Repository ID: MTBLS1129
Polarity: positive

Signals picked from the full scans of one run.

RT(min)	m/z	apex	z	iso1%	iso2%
2.34	389.204	3.4e3	-	-	-
2.34	622.327	1.1e4	2	40	-
2.34	622.074	8.1e3	2	75	-
2.34	148.075	8.0e3	-	-	-
2.34	622.573	7.5e3	-	-	-
2.34	498.064	6.4e3	-	-	-
2.34	497.864	4.8e3	-	-	-
2.34	329.194	4.2e3	3	76	-
2.34	244.165	3.6e3	-	-	-
2.35	590.312	1.6e4	2	39	-
2.35	590.062	1.1e4	2	91	-
2.35	472.654	6.0e3	-	-	-
2.35	416.243	5.3e3	2	37	-
2.35	594.809	4.8e3	2	53	-
2.36	708.617	1.1e4	-	-	-
2.36	566.690	8.5e3	-	-	-
2.36	472.450	7.3e3	-	-	-
2.36	472.254	6.4e3	-	-	-
2.36	547.968	5.1e3	-	-	-
2.36	410.976	4.0e3	-	-	-
2.36	599.801	3.5e3	2	73	-
2.37	708.356	1.4e4	2	44	-
2.37	567.090	1.0e4	-	-	-
2.37	566.886	1.0e4	-	-	-
2.37	708.106	9.5e3	1	32	-
2.37	708.868	5.6e3	-	-	-
2.37	574.481	4.9e3	-	-	-
2.37	456.728	4.2e3	-	-	-
2.37	717.844	4.1e3	-	-	-
2.37	456.476	4.0e3	2	62	-
2.37	574.277	3.9e3	-	-	-
2.37	386.630	2.3e4	2	31	-
2.37	734.300	2.2e4	1	29	10
2.37	543.316	2.0e4	1	27	7
2.37	380.389	7.2e3	-	-	-
2.37	380.591	6.5e3	-	-	-
2.37	380.789	4.1e3	-	-	-
2.37	378.639	3.8e3	2	43	-
2.37	469.290	3.5e3	-	-	-
2.38	475.238	1.2e4	2	61	-
2.38	335.854	1.1e4	3	52	-
2.38	255.942	1.1e4	-	-	-
2.38	512.281	9.0e3	-	-	-
2.38	577.262	7.7e3	1	28	-
2.38	341.858	6.9e3	3	62	-
2.38	633.324	5.1e3	-	-	-
2.38	291.132	5.1e3	-	-	-
2.38	410.226	5.0e3	-	-	-
2.38	427.682	3.6e3	-	-	-
2.38	379.634	4.1e3	-	-	-
2.38	114.090	4.0e3	-	-	-
2.39	682.037	7.3e3	3	126	-
2.39	380.218	4.6e3	1	33	-
2.39	490.271	4.2e3	3	77	-
2.39	718.038	3.8e3	3	126	-
2.39	358.208	3.5e3	-	-	-
2.39	400.971	1.8e4	2	34	-
2.39	401.222	1.4e4	-	-	-
2.39	231.904	4.3e3	-	-	-
2.39	281.110	4.1e3	-	-	-
2.39	304.132	3.8e3	-	-	-
2.39	546.939	3.7e3	3	88	-
2.40	435.482	4.7e3	-	-	-
2.40	364.614	4.0e3	-	-	-
2.40	529.024	3.4e3	-	-	-
2.40	692.044	1.0e4	3	109	-
2.40	419.895	9.3e3	3	62	-
2.40	459.244	5.1e3	2	63	-
2.41	472.278	4.6e3	-	-	-
2.41	521.789	3.7e3	-	-	-
2.41	448.258	3.4e3	-	-	-
2.41	488.727	9.7e3	2	55	-
2.41	272.936	6.6e3	-	-	-
2.41	430.305	3.6e3	-	-	-
2.42	261.143	1.4e4	-	-	-
2.42	329.694	8.6e3	2	41	-
2.42	437.569	5.9e3	3	71	-
2.42	655.853	3.6e3	-	-	-
2.42	339.162	9.3e3	-	-	-
2.42	362.194	7.5e3	-	-	-
2.42	663.330	4.8e3	2	75	-
2.42	718.307	4.5e3	-	-	-
2.42	676.085	4.4e3	2	121	-
2.42	455.206	4.4e3	3	70	-
2.42	457.225	4.3e3	-	-	-
2.42	341.656	3.9e3	-	-	-
2.42	332.420	3.8e3	-	-	-
2.43	320.136	9.1e3	2	29	-
2.43	439.976	8.5e3	-	-	-
2.43	676.336	7.3e3	-	-	-
2.43	547.624	5.8e3	-	-	-
2.43	558.286	5.6e3	-	-	-
2.43	257.975	5.5e3	1	25	-
2.43	558.040	5.3e3	2	76	-
2.43	378.630	4.4e3	-	-	-
2.43	487.258	4.2e3	2	66	-
2.43	487.509	4.1e3	-	-	-
2.43	477.219	3.5e3	-	-	-
2.43	160.074	1.4e4	-	-	-
2.43	439.721	1.2e4	2	45	-
2.43	464.568	1.0e4	3	65	-
2.43	585.960	1.0e4	3	105	-
2.43	288.169	7.4e3	2	32	-
2.43	178.086	6.9e3	-	-	-
2.43	236.073	4.3e3	-	-	-
2.43	302.174	3.5e3	-	-	-
2.44	283.175	1.9e4	-	-	-
2.44	533.865	8.9e3	-	-	-
2.44	667.079	8.2e3	-	-	-
2.44	475.916	7.1e3	3	77	-
2.44	534.066	7.0e3	-	-	-
2.44	533.665	6.4e3	-	-	-
2.44	666.826	5.2e3	2	106	-
2.44	441.754	4.1e3	-	-	-
2.44	236.070	4.1e3	-	-	-
2.44	300.195	4.0e3	-	-	-
2.44	405.236	4.0e3	1	41	-
2.44	412.558	3.7e3	-	-	-
2.44	686.317	1.7e4	-	-	-
2.44	362.635	1.2e4	-	-	-
2.44	527.784	8.8e3	2	43	-
2.44	505.608	4.1e3	-	-	-
2.44	580.300	4.0e3	2	77	-
2.44	363.141	4.0e3	-	-	-
2.44	441.498	3.9e3	2	58	-
2.44	466.774	3.6e3	-	-	-
2.44	381.611	3.4e3	-	-	-
2.45	517.298	2.0e4	1	24	-
2.45	155.154	1.6e4	-	-	-
2.45	278.126	1.2e4	2	27	-
2.45	504.936	9.8e3	-	-	-
2.45	316.210	1.2e4	-	-	-
2.45	605.325	6.3e3	2	61	-
2.45	361.676	4.3e3	-	-	-
2.45	126.989	4.1e3	-	-	-
2.46	255.945	1.2e4	-	-	-
2.46	403.885	9.7e3	-	-	-
2.46	418.200	5.0e3	-	-	-
2.46	434.877	1.1e4	3	66	-
2.46	651.806	7.4e3	2	64	-
2.46	447.524	5.2e3	3	75	-
2.46	413.902	4.0e3	-	-	-
2.46	336.706	3.9e3	2	43	-
2.47	547.951	7.2e3	3	87	-
2.47	646.841	6.7e3	1	31	-
2.47	272.936	6.3e3	-	-	-
2.47	451.264	4.8e3	1	32	-
2.47	398.234	4.7e3	-	-	-
2.48	691.368	2.0e4	2	68	-
2.48	687.321	1.3e4	2	63	-
2.48	471.203	1.1e4	3	74	-
2.48	473.900	1.1e4	3	86	-
2.48	459.222	8.0e3	-	-	-
2.48	596.319	6.5e3	2	59	-
2.48	491.756	6.0e3	2	51	-
2.48	355.672	5.0e3	2	47	-
2.48	469.775	4.5e3	2	82	-
2.48	353.907	4.2e3	-	-	-
2.48	710.343	3.6e3	-	-	-
2.48	301.119	9.3e3	-	-	-
2.49	715.834	1.3e4	2	65	-
2.49	490.209	1.2e4	3	79	-
2.49	367.909	5.4e3	-	-	-
2.49	371.217	4.6e3	-	-	-
2.49	368.159	4.1e3	-	-	-
2.49	361.124	4.0e3	-	-	-
2.49	683.297	4.0e3	-	-	-
2.49	494.624	7.4e3	3	77	-
2.49	384.772	6.5e3	2	53	-
2.49	424.896	6.5e3	-	-	-
2.49	317.217	6.1e3	-	-	-
2.49	407.148	3.4e3	-	-	-
2.50	779.855	2.3e4	2	75	-
2.50	174.021	2.2e4	1	9	-
2.50	520.907	2.2e4	1	8	-
2.50	514.916	1.3e4	3	87	-
2.50	532.889	1.2e4	3	84	-
2.50	507.594	1.0e4	3	78	-
2.50	521.242	9.8e3	-	-	-
2.50	215.656	7.0e3	-	-	-
2.50	527.566	4.8e3	3	92	-
2.50	236.999	4.4e3	-	-	-
2.50	126.997	4.3e3	-	-	-
2.50	525.565	3.6e3	3	69	-
2.50	771.874	1.6e4	2	85	-
2.50	505.264	9.4e3	3	71	-
2.50	400.169	8.4e3	-	-	-
2.50	798.831	4.8e3	2	85	-
2.50	851.458	4.6e3	-	-	-
2.50	790.841	4.1e3	1	45	-
2.50	670.304	3.8e3	-	-	-
2.50	400.421	3.6e3	-	-	-
2.51	465.235	8.6e3	-	-	-
2.51	545.873	8.2e3	-	-	-
2.51	545.671	7.8e3	-	-	-
2.51	546.071	4.2e3	-	-	-
2.51	222.150	3.8e3	-	-	-
2.51	681.830	3.8e3	2	57	-
2.51	438.915	3.5e3	-	-	-
2.51	518.765	8.1e3	2	51	-
